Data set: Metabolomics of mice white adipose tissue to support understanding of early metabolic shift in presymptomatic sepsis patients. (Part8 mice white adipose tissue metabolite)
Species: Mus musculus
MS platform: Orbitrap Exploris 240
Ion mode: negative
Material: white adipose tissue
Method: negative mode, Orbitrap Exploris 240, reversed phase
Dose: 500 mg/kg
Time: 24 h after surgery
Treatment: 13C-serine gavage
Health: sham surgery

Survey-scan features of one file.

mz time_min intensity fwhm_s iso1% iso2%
541.824 9.33 4.2e4 31 - -
208.977 9.33 2.9e4 6 - -
305.910 9.33 2.9e4 5 - -
223.901 9.35 1.3e5 4 - -
147.947 9.35 6.4e4 5 - -
83.931 9.35 4.2e4 47 - -
305.870 9.35 3.9e4 22 - -
128.871 9.35 3.3e4 9 - -
102.957 9.35 2.6e4 4 - -
248.922 9.36 4.0e4 28 - -
288.936 9.36 3.3e4 22 - -
185.845 9.37 1.1e5 137 - -
462.878 9.37 8.2e4 11 - -
754.739 9.37 6.4e4 79 - -
155.897 9.37 4.7e4 39 - -
576.862 9.37 4.3e4 8 - -
617.768 9.37 4.0e4 22 - -
519.778 9.37 3.7e4 35 - -
203.074 9.37 3.7e4 10 - -
306.908 9.37 3.3e4 6 - -
538.826 9.37 3.1e4 10 - -
333.865 9.37 3.1e4 7 - -
324.908 9.37 3.0e4 7 - -
191.946 9.37 2.8e4 7 - -
102.934 9.38 7.7e4 10 - -
598.854 9.38 5.0e4 114 - -
294.953 9.38 4.4e4 36 - -
398.887 9.38 3.0e4 9 - -
388.890 9.38 2.6e4 13 - -
390.873 9.39 3.9e4 23 - -
186.934 9.39 3.7e4 29 - -
414.851 9.39 3.7e4 45 - -
141.936 9.39 3.6e4 19 - -
156.895 9.39 3.2e4 26 - -
495.791 9.39 3.1e4 7 - -
319.890 9.39 2.7e4 5 - -
554.169 9.40 4.6e4 7 - -
101.981 9.40 4.2e4 32 - -
507.876 9.40 3.9e4 7 - -
455.188 9.40 2.8e4 3 - -
784.055 9.41 4.7e4 10 - -
119.033 9.41 3.0e4 7 - -
553.876 9.41 3.0e4 9 - -
507.170 9.42 5.6e4 7 - -
393.894 9.42 5.3e4 84 - -
486.161 9.42 4.1e4 9 - -
314.848 9.42 4.1e4 12 - -
159.009 9.42 3.5e4 6 - -
679.705 9.42 2.8e4 8 - -
505.173 9.43 9.7e4 12 - -
361.166 9.43 8.8e4 3 - -
219.951 9.43 8.4e4 10 - -
102.933 9.43 6.8e4 3 - -
378.157 9.43 6.1e4 3 - -
429.154 9.43 4.6e4 3 - -
518.143 9.43 4.3e4 9 - -
648.154 9.43 4.1e4 5 - -
189.940 9.43 3.6e4 8 - -
204.897 9.43 3.1e4 9 - -
344.864 9.43 2.9e4 7 - -
340.203 9.43 2.8e4 3 - -
502.224 9.44 1.2e5 11 28 -
794.085 9.44 9.1e4 9 41 -
564.197 9.44 7.3e4 11 - -
515.201 9.44 6.0e4 10 - -
457.298 9.44 5.5e4 8 - -
570.211 9.44 4.7e4 9 - -
330.826 9.44 3.4e4 9 - -
159.887 9.44 3.3e4 10 - -
606.787 9.44 3.1e4 7 - -
348.839 9.44 2.8e4 5 - -
336.846 9.44 2.8e4 4 - -
461.159 9.45 1.2e5 7 - -
539.102 9.45 1.2e5 6 - -
607.090 9.45 7.1e4 6 - -
675.078 9.45 5.7e4 7 - -
529.147 9.45 5.4e4 7 - -
520.140 9.45 3.6e4 6 - -
209.919 9.45 3.5e4 9 - -
174.865 9.45 2.6e4 17 - -
410.162 9.47 1.0e5 7 - -
212.921 9.47 6.1e4 13 - -
463.890 9.47 3.9e4 6 - -
506.176 9.47 3.5e4 6 - -
355.850 9.47 3.4e4 26 - -
256.921 9.47 2.9e4 11 - -
531.187 9.47 2.9e4 7 - -
214.926 9.47 2.8e4 5 - -
545.272 9.48 3.4e4 8 - -
157.863 9.48 2.9e4 13 - -
404.954 9.48 2.9e4 8 - -
482.810 9.48 2.9e4 5 - -
481.793 9.48 2.6e4 5 - -
102.934 9.49 7.0e4 3 - -
330.899 9.49 3.8e4 39 - -
202.929 9.49 3.6e4 12 - -
89.941 9.49 2.7e4 13 - -
219.950 9.50 8.6e4 5 - -
474.781 9.50 3.7e4 8 - -
290.890 9.50 3.4e4 7 - -
557.814 9.50 3.2e4 6 - -
328.891 9.50 3.1e4 3 - -
124.891 9.50 2.9e4 15 - -
158.939 9.51 5.9e4 147 - -
384.874 9.51 4.5e4 15 - -
248.922 9.51 3.5e4 4 - -
187.873 9.51 3.4e4 7 - -
407.879 9.53 4.0e4 25 - -
417.849 9.53 3.9e4 7 - -
179.903 9.54 3.8e4 15 - -
617.358 9.55 1.2e5 4 30 -
672.780 9.55 4.1e4 18 - -
147.935 9.55 3.7e4 9 - -
462.878 9.56 6.6e4 5 - -
121.923 9.56 4.4e4 29 - -
406.862 9.56 4.0e4 16 - -
766.696 9.56 3.7e4 12 - -
678.797 9.56 3.4e4 35 - -
582.880 9.56 3.2e4 4 - -
538.826 9.56 3.2e4 15 - -
105.017 9.56 2.7e4 5 - -
219.951 9.58 9.0e4 5 - -
102.934 9.58 8.1e4 5 - -
159.008 9.58 3.1e4 5 - -
403.849 9.58 2.6e4 6 - -
294.954 9.59 4.8e4 10 - -
539.826 9.59 3.0e4 9 - -
357.922 9.59 3.0e4 5 - -
661.384 9.60 8.4e4 3 - -
362.941 9.60 5.0e4 48 - -
493.820 9.60 4.1e4 9 - -
104.929 9.60 4.1e4 64 - -
119.033 9.60 3.7e4 18 - -
117.000 9.60 3.4e4 32 - -
94.917 9.60 3.2e4 5 - -
324.908 9.60 3.1e4 16 - -
262.858 9.60 2.7e4 6 - -
175.961 9.61 4.9e4 25 - -
312.837 9.61 4.9e4 9 - -
165.894 9.61 3.9e4 8 - -
114.949 9.61 3.4e4 17 - -
86.947 9.61 3.2e4 7 - -
666.060 9.62 6.3e4 12 - -
410.162 9.62 6.1e4 4 - -
131.944 9.62 3.6e4 53 - -
218.952 9.62 2.9e4 6 - -
166.994 9.62 2.9e4 3 - -
337.875 9.62 2.8e4 3 - -
483.792 9.62 2.7e4 4 - -
223.901 9.63 1.3e5 23 - -
102.934 9.63 9.0e4 5 - -
705.410 9.63 4.3e4 4 - -
541.824 9.63 3.3e4 13 - -
132.923 9.63 3.3e4 22 - -
134.914 9.63 3.2e4 7 - -
260.917 9.64 4.8e4 35 - -
201.867 9.64 4.4e4 12 - -
157.863 9.64 4.3e4 8 - -
325.907 9.64 4.2e4 73 - -
488.779 9.64 4.0e4 10 - -
251.915 9.64 3.1e4 17 - -
141.936 9.65 4.2e4 12 - -
221.842 9.65 3.6e4 20 - -
333.864 9.65 3.4e4 12 - -
180.919 9.65 2.7e4 6 - -
591.762 9.65 2.7e4 9 - -
219.950 9.66 1.0e5 8 - -
147.942 9.66 4.4e4 38 - -
276.896 9.66 3.4e4 7 - -
535.807 9.66 3.3e4 19 - -
673.742 9.66 3.3e4 7 - -
778.710 9.66 3.2e4 6 - -
299.825 9.66 3.0e4 18 - -
602.765 9.66 3.0e4 18 - -
236.920 9.66 2.6e4 10 - -
660.824 9.67 4.2e4 37 - -
576.863 9.67 4.0e4 23 - -
100.953 9.67 3.9e4 14 - -
468.816 9.67 3.9e4 20 - -
394.818 9.67 3.8e4 11 - -
184.890 9.67 3.3e4 18 - -
178.904 9.67 3.3e4 21 - -
519.778 9.67 2.6e4 7 - -
474.781 9.68 4.0e4 37 - -
357.922 9.68 3.9e4 7 - -
218.868 9.68 3.8e4 7 - -
159.887 9.68 3.4e4 16 - -
347.841 9.68 2.7e4 5 - -
446.088 9.70 6.7e4 3 - -
244.884 9.70 3.6e4 7 - -
216.870 9.70 3.5e4 58 - -
328.890 9.70 2.9e4 7 - -
305.860 9.71 4.4e4 95 - -
756.741 9.71 3.5e4 35 - -
573.789 9.72 4.4e4 18 - -
89.941 9.72 3.7e4 23 - -
248.922 9.72 3.6e4 18 - -
330.827 9.72 3.5e4 7 - -
355.849 9.72 3.5e4 20 - -
179.903 9.72 3.3e4 5 - -
